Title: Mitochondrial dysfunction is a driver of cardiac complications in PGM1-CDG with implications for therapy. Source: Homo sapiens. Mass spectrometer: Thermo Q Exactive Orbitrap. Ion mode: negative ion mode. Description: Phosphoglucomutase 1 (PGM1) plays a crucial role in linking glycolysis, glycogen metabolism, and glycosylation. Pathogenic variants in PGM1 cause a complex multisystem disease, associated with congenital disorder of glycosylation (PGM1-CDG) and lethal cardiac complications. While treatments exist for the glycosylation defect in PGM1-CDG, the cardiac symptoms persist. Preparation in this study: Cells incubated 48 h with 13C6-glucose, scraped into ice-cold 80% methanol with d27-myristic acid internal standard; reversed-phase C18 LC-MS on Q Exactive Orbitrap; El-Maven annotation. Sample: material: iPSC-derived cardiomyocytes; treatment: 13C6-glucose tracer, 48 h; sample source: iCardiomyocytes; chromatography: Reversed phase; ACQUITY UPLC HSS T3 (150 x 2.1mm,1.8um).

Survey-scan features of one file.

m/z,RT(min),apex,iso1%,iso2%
342.228,23.63,3.0e6,-,-
264.197,23.63,7.7e5,-,-
127.113,23.66,1.2e6,-,-
125.097,23.66,4.9e5,-,-
314.160,23.67,1.2e6,-,-
212.075,23.68,1.7e7,-,-
343.259,23.69,8.8e6,-,-
510.392,23.69,7.3e5,-,-
115.920,23.70,7.9e5,-,-
329.207,23.70,7.2e5,-,-
383.254,23.70,5.4e5,-,-
254.139,23.71,6.5e6,-,-
283.239,23.71,1.5e6,-,-
329.244,23.71,7.6e5,-,-
168.139,23.71,5.8e5,-,-
344.262,23.72,1.6e6,-,-
206.119,23.72,1.4e6,14,-
226.140,23.72,5.4e5,-,-
319.215,23.72,5.3e5,-,-
266.176,23.73,1.8e7,16,1
295.202,23.73,1.1e6,19,-
279.207,23.73,5.1e5,-,-
523.339,23.73,5.5e5,33,-
296.186,23.74,2.3e6,17,-
411.322,23.74,2.2e6,28,-
455.312,23.74,2.0e6,-,-
129.092,23.75,1.4e6,-,-
159.122,23.75,6.2e5,-,-
316.212,23.77,5.0e5,-,-
224.166,23.78,1.4e6,15,-
212.165,23.79,8.8e6,-,-
340.212,23.79,5.5e6,20,-
207.150,23.79,3.4e6,13,-
354.283,23.79,7.9e5,-,-
200.166,23.79,6.8e5,-,-
397.307,23.81,7.3e5,-,-
213.169,23.82,1.1e6,-,-
214.145,23.83,3.8e6,14,-
270.134,23.86,7.8e6,14,-
199.134,23.87,8.8e5,-,-
